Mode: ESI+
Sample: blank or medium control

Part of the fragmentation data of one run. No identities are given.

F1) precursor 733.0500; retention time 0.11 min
644.010 100
622.027 80
377.017 29
131.002 24
602.029 20
645.019 13
149.012 12
115.036 9
623.039 8
134.993 8
116.045 7
98.978 6

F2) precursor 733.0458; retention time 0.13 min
644.010 100
622.027 50
131.002 24
377.018 10
149.015 9
645.015 5
623.022 5
646.019 5
115.038 4
378.401 4
378.017 4

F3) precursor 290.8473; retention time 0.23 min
122.924 100
189.011 20
124.923 20
229.004 19
152.988 12
289.143 10
247.014 10
84.080 10
175.118 10
168.966 8
170.998 8
152.070 7
153.990 7
183.002 7
165.105 6
217.118 6
248.017 6
180.980 6

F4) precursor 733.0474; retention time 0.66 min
644.015 100
622.029 81
131.002 37
377.018 25
149.011 21
645.009 14
623.044 12
602.022 11
115.036 6

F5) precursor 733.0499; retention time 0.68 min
622.031 100
644.009 91
131.001 48
377.017 24
149.011 19
623.029 18
115.036 15
602.018 14
645.020 13

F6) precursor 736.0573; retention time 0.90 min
644.010 100
622.032 60
131.002 32
377.020 18
645.016 8
602.023 7
149.013 7
623.031 6
115.034 5

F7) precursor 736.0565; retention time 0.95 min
644.007 100
622.028 58
131.002 45
377.018 24
623.032 12
602.022 11
645.015 10
115.037 9
149.011 6

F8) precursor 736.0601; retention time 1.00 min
644.010 100
622.031 80
131.002 31
115.037 22
377.019 21
645.009 14
623.035 13
149.011 12
602.020 10

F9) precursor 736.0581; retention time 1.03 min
644.010 100
622.029 64
131.001 40
377.016 27
645.013 22
623.030 12
602.025 9
115.038 8
149.012 5
167.024 4

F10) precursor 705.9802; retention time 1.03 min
644.009 100
705.980 21
622.033 14
602.019 13
645.007 10
603.035 5

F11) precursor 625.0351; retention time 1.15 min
622.029 100
623.032 17
540.007 12
477.990 4
558.017 4
475.994 2
393.971 2

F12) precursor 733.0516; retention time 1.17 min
644.011 100
622.029 90
131.001 49
377.014 20
623.035 18
149.011 13
115.036 13
112.992 11
645.018 10
378.015 5
540.007 5
167.025 5

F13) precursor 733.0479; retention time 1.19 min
644.009 100
622.027 79
131.002 55
377.020 23
623.029 16
115.034 16
149.011 9
602.017 8
645.007 7

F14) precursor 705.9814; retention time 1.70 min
644.013 100
705.979 26
645.013 17
602.019 17
622.028 12
603.032 4
83.021 4

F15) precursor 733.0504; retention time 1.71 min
644.010 100
622.030 61
377.016 36
131.002 35
149.014 14
602.025 13
112.992 12
645.015 10
115.036 9
623.028 6
226.955 5

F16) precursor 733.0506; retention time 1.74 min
644.012 100
622.031 74
131.002 32
377.017 25
115.037 17
602.018 15
149.013 10
623.027 10
645.023 10
386.020 7

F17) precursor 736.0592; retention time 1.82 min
644.010 100
622.026 76
131.002 46
645.004 14
115.038 12
377.016 12
149.012 9
602.024 8
623.030 7
646.013 6

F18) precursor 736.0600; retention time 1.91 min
644.011 100
622.029 74
131.001 53
645.008 17
115.036 15
377.017 11
602.019 11
623.038 10
540.011 9
149.013 6
378.017 6

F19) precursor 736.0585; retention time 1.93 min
644.010 100
622.031 67
131.002 27
645.012 22
623.032 16
377.018 14
115.035 9
149.015 7
602.020 4

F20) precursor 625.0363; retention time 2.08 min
622.029 100
623.032 18
540.006 12
477.991 5
558.017 4
475.995 3
393.970 2
455.987 2

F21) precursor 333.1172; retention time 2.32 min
147.044 100
204.103 61
205.105 12
188.175 10
171.148 9
148.048 9
119.050 8
151.041 4
333.117 3
91.055 3
143.117 3
172.152 3
317.185 2
275.110 2
189.177 2

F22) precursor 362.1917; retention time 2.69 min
362.188 100
204.061 73
89.061 71
133.087 67
131.002 59
158.097 44
231.102 43
206.120 42
120.081 39
180.102 37
360.159 36
238.041 36
146.059 36
84.082 34
221.155 33
149.018 33
245.106 32
360.233 32

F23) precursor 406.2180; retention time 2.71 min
406.217 100
404.206 8
206.118 6
233.080 6
124.077 6
133.088 6
166.088 5
147.043 5
161.066 5
89.062 4
267.112 4
138.088 4
230.122 4
123.116 4
330.094 4
102.090 4
137.061 4
136.062 3

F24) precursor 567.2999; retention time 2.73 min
567.299 100
564.291 11
133.088 6
564.789 6
89.059 5
565.294 4
177.112 3
155.072 3
151.035 2
111.043 2
565.176 2
206.089 2
565.368 2
243.122 2
291.168 2
377.094 2
180.101 2
261.132 2

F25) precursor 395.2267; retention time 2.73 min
257.128 100
258.130 23
303.134 22
285.121 17
229.134 13
214.122 11
272.127 11
393.214 11
151.039 9
164.070 9
255.122 7
361.100 7
116.069 7
86.095 6
259.145 6
393.305 6
137.060 6
102.092 6

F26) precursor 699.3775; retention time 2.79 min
699.376 100
696.368 9
696.869 8
697.369 4
133.085 3
89.061 2
697.869 2
457.184 1
177.112 1
155.071 1
243.121 1
437.237 1
481.261 1
349.184 1
393.203 1
343.157 1
375.203 1
458.181 1

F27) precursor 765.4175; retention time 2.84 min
765.415 100
133.087 10
762.401 8
89.060 6
762.904 5
343.159 5
763.393 4
177.113 3
383.144 3
448.340 3
393.210 3
303.173 3
403.195 2
591.317 2
409.164 2
151.037 2
702.398 2
373.093 2

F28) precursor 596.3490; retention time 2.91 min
344.172 100
343.165 44
345.177 44
470.263 33
593.330 25
468.248 17
469.254 15
594.333 12
471.266 8
596.350 7
346.180 7
285.159 2

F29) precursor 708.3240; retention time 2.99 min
613.287 100
614.290 46
708.323 36
151.039 22
396.180 19
410.196 17
611.276 12
467.251 10
615.290 8
147.043 7
612.274 6
411.198 4
397.184 4
706.329 3
180.102 3
277.121 3
468.254 2
262.107 2

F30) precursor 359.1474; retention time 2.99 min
151.039 100
151.074 60
343.165 40
296.105 28
344.168 27
166.085 25
233.080 25
189.091 22
291.101 22
311.128 21
234.111 16
341.135 16
137.060 15
131.083 14
263.107 14
157.063 14
217.085 13
178.085 13

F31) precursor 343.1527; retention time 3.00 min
151.039 100
191.106 77
159.080 70
270.086 57
137.059 31
131.086 31
271.092 25
227.070 23
219.099 23
151.075 23
255.067 20
177.091 18
310.113 16
180.102 16
147.043 15
145.064 14
175.075 13
238.033 11

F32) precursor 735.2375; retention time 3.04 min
379.114 100
381.129 46
380.117 23
382.132 8

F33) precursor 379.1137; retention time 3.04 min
379.113 100
257.128 11
202.123 10
265.152 8
220.127 7
123.115 7
285.118 6
204.177 5
151.043 5
152.072 4
148.074 4
124.078 4
258.154 4
240.096 4
267.209 4
107.078 3
175.073 3
195.108 3

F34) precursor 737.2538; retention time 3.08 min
395.109 100
396.112 19
392.100 13
151.039 4
397.118 2

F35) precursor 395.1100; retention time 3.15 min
395.110 100
393.223 8
133.067 8
151.042 8
126.092 7
110.058 6
131.000 6
84.080 6
125.084 5
133.102 5
184.121 5
193.081 5
225.041 5
356.274 5
283.065 5
247.084 5
147.113 4
256.050 4

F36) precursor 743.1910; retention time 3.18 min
151.039 100
133.085 30
89.061 25
177.112 18
166.088 17
144.077 14
188.102 13
124.081 13
379.113 11
259.097 11
102.069 11
380.122 10
210.116 10
152.044 10
137.062 9
391.126 9
387.152 8
221.141 8

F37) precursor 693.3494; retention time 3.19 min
151.040 100
137.060 17
262.109 14
471.145 14
425.172 13
259.098 11
301.155 9
441.166 8
278.103 8
152.042 8
280.119 7
385.175 6
309.112 6
163.039 5
508.278 5
481.162 4
472.150 4
550.258 4

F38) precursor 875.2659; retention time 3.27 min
503.167 100
504.167 30
151.040 27
395.107 18
133.088 14
177.112 12
505.170 11
379.113 10
872.267 8
89.058 8
873.298 8
301.150 7
734.319 7
155.102 7
872.342 7
367.153 6
343.150 5
757.842 5

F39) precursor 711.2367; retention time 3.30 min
151.038 100
137.058 18
133.085 13
152.042 9
499.169 9
259.094 9
231.066 7
309.111 7
297.110 7
167.032 6
233.080 6
153.050 6
341.099 5
311.126 5
87.044 4
367.150 4
559.195 4
326.105 4

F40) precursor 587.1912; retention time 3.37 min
151.039 100
283.097 31
255.102 25
407.150 15
152.043 12
284.102 6
584.162 5
464.219 5
256.106 5
195.081 4
408.152 4
466.237 4
223.075 3
389.138 3
227.108 3
343.166 2
240.080 2
558.020 2

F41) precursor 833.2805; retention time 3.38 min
151.039 100
153.055 19
681.232 18
682.238 11
152.043 9
325.107 7
259.097 6
400.353 6
137.059 4
663.220 4
513.192 3
529.185 3
813.256 3
679.210 3
293.080 3
497.160 3
683.245 3
515.168 3

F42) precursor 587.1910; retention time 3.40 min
151.039 100
283.097 33
255.103 24
464.220 19
407.149 15
466.235 13
465.227 12
152.042 12
343.168 9
558.011 8
133.086 5
227.106 5
389.139 5
408.147 4
284.096 4
301.157 4
137.060 4
124.079 4

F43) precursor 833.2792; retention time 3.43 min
151.039 100
681.234 12
153.054 11
152.043 9
813.252 7
259.098 5
682.232 5
663.225 5
679.212 4
831.285 3
683.239 3
299.095 3
537.159 2
365.135 2
558.182 2
815.267 2

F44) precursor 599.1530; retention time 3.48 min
599.153 100
151.038 16
299.137 4
177.114 3
137.061 3
144.078 3
343.158 3
393.138 3
133.087 2
597.209 2
480.541 2
147.046 2
152.043 2
581.291 2
419.115 2
124.083 2

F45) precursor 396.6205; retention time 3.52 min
151.040 100
115.961 38
137.061 38
130.997 27
319.113 23
286.063 21
187.074 20
259.096 20
166.161 20
288.072 19
113.965 19
297.092 18
373.968 18

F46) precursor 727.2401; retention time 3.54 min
151.040 100
599.287 45
600.290 24
152.042 12
601.300 8
137.060 7
259.100 6
386.120 4
557.179 4
622.024 4
417.140 4
474.202 3
724.367 3
499.176 3
344.169 3
271.095 3
475.201 2
407.111 2

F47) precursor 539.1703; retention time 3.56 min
151.039 100
191.071 18
137.060 13
321.111 11
317.117 9
175.075 8
359.128 8
349.142 7
333.111 7
539.167 7
335.128 7
347.127 5
187.075 4
303.101 4
360.133 4
152.043 4
201.091 3
307.096 3

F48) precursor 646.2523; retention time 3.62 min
297.113 100
137.060 20
298.116 18
335.128 18
187.076 16
201.091 16
321.113 13
333.113 13
347.128 9
299.125 8
175.076 7
521.196 7
265.086 7
303.102 6
317.118 6
349.144 5
307.096 5
336.131 5

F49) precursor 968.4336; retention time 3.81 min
822.397 100
823.401 54
396.181 21
968.433 17
147.044 14
824.396 9
644.011 9
151.041 8
820.374 7
138.057 6
413.272 5
643.240 5
613.280 5
614.283 5
821.370 5
704.254 5
397.182 4
410.203 4

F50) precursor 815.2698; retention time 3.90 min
151.039 100
153.053 38
325.108 23
663.222 19
497.161 18
327.085 13
664.226 12
363.120 10
152.043 10
498.162 10
137.060 9
259.097 8
301.154 8
437.198 8
815.278 8
538.163 7
351.123 7
339.122 7

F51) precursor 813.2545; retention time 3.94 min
151.040 100
153.055 47
327.087 41
497.161 38
662.214 25
311.091 23
663.222 21
498.165 18
539.171 11
362.115 9
293.079 8
451.134 8
152.045 8
301.102 8
510.168 7
811.365 7
325.104 6
328.089 6

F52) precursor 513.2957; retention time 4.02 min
513.295 100
204.103 60
445.232 11
349.143 10
511.312 8
151.040 8
202.088 7
335.132 7
149.132 7
175.076 7
427.215 7
150.053 7
152.072 6
147.045 6
471.308 6
289.128 6
471.142 5
323.114 5

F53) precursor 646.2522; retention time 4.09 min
297.112 100
137.060 36
187.076 33
201.092 32
335.128 30
321.113 21
333.112 18
298.117 18
175.076 14
521.197 13
299.125 13
347.132 12
323.129 12
334.116 11
265.085 11
469.165 8
307.100 8
317.117 8

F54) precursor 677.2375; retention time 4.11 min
151.039 100
325.108 74
137.060 56
293.082 54
526.199 47
319.097 36
677.235 36
351.120 26
527.205 22
437.189 20
323.129 19
326.108 14
152.043 13
294.085 13
375.125 12
297.114 12
265.083 12
363.121 12

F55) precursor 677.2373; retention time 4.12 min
151.040 100
325.107 58
137.060 42
293.082 39
526.200 36
337.142 32
677.239 31
364.133 28
319.098 21
294.086 19
527.204 18
351.125 18
326.108 16
323.128 14
265.086 13
297.112 12
189.055 11
365.138 9

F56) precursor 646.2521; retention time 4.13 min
297.113 100
201.091 50
187.076 44
137.060 41
335.127 39
333.113 33
321.113 27
347.128 23
298.118 19
299.127 18
521.195 17
175.076 17
303.104 13
307.098 13
265.087 10
336.133 10
334.117 10
495.176 9

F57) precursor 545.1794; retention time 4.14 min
151.039 100
364.133 29
545.173 15
365.134 12
152.045 11
333.112 11
137.060 10
241.085 10
363.126 8
239.072 6
334.113 5
153.053 5
543.166 5
337.107 4
89.063 4
324.096 3
338.113 3
542.240 3

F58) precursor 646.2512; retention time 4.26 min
297.113 100
201.091 46
187.075 39
137.060 35
335.126 29
333.111 24
321.113 18
347.129 17
298.117 16
521.198 15
299.127 13
522.201 8
175.077 7
323.127 7
303.100 7
349.144 7
291.100 6
348.131 6

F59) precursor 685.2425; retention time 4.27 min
357.134 100
233.080 90
311.127 81
151.076 56
203.106 54
327.159 50
137.059 43
685.245 29
205.121 24
358.137 24
312.131 23
357.276 18
151.039 17
281.118 17
329.141 17
205.086 17
328.162 14
189.093 13

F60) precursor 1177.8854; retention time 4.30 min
357.279 100
358.283 26
375.290 18
785.592 13
786.595 7
339.269 6
376.293 4
359.286 4
767.581 3

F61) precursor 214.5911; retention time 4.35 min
137.059 100
160.991 44
123.043 38
209.960 33
179.002 31
94.043 16
194.978 13
197.012 12
122.035 10
212.981 8
138.064 8
210.965 8
142.016 8
165.992 7
161.995 7
163.008 6
195.984 6
84.959 6

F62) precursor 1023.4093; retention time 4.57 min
151.040 100
497.161 36
498.165 21
871.370 14
515.167 12
259.099 11
1005.392 10
175.111 9
137.059 9
204.087 9
205.121 8
363.156 8
359.129 7
872.376 7
260.102 7
1006.393 7
365.138 7
152.043 7

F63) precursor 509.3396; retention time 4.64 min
384.255 100
385.255 25
166.086 17
328.189 8
219.172 7
386.260 3
151.040 3
167.085 3
175.145 2
220.176 2
329.189 2
506.384 2

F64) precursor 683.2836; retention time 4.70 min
321.076 100
353.102 69
151.040 34
322.081 32
354.104 18
175.112 13
137.062 9
205.125 9
327.160 8
135.043 7
189.129 7
151.077 6
293.083 6
508.511 6
311.161 6
340.089 6
341.098 6
509.518 5

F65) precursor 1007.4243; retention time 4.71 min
151.039 100
483.180 72
137.061 26
484.184 25
205.122 20
347.130 15
359.127 9
1007.430 8
335.130 8
259.096 8
152.044 7
207.135 6
349.140 6
502.194 6
311.166 6
138.061 6
217.119 6
377.144 5

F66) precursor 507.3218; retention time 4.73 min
384.252 100
383.246 53
385.257 17
328.191 9
507.325 8
151.039 3
382.240 3
137.061 2
124.076 2

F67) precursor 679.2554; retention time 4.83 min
325.145 100
326.147 33
151.039 28
310.123 17
293.118 12
261.090 7
259.096 7
379.151 6
527.202 6
677.366 6
275.109 5
364.132 5
201.092 5
526.215 4
311.122 4
338.116 4
677.243 4
151.080 4

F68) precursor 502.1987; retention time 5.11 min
219.176 100
502.199 96
156.009 16
374.181 14
151.040 14
220.180 12
340.132 10
285.023 9
151.074 8
137.060 7
487.172 7
441.164 6
163.077 6
335.131 6
499.380 6
364.144 5
459.177 5
470.167 5

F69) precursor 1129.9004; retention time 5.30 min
359.295 100
360.298 25
341.285 15
323.274 5
342.287 4
195.139 4
361.301 3
149.133 3
209.154 3
169.123 3
245.227 3
249.186 3
163.149 3
263.202 2
177.164 2
223.170 2
191.180 2

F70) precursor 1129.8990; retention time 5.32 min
359.295 100
360.298 29
341.284 14
195.138 6
323.275 6
209.154 5
263.200 4
149.132 4
342.287 4
169.123 3
249.185 3
361.298 3
163.150 3
223.168 2
191.178 2

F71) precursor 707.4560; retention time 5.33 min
707.455 100
644.006 3
151.041 2
705.399 2

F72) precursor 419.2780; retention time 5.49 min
419.276 100
277.070 39
417.227 31
129.051 16
293.136 5
137.062 5
278.069 4
145.101 3

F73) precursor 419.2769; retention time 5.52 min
419.278 100
417.223 13
277.069 10
393.197 3
129.053 3
357.171 3
321.149 3
293.135 2
339.163 2
278.070 2
375.187 1
340.226 1
339.225 1
340.167 1
394.201 1
294.143 1

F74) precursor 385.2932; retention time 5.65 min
385.292 100
163.149 11
175.151 8
147.117 6
187.145 5
137.132 5
93.071 4
164.153 4
107.086 4
105.071 4
215.179 4
151.079 4
325.292 4
134.107 4
173.134 3
383.323 3
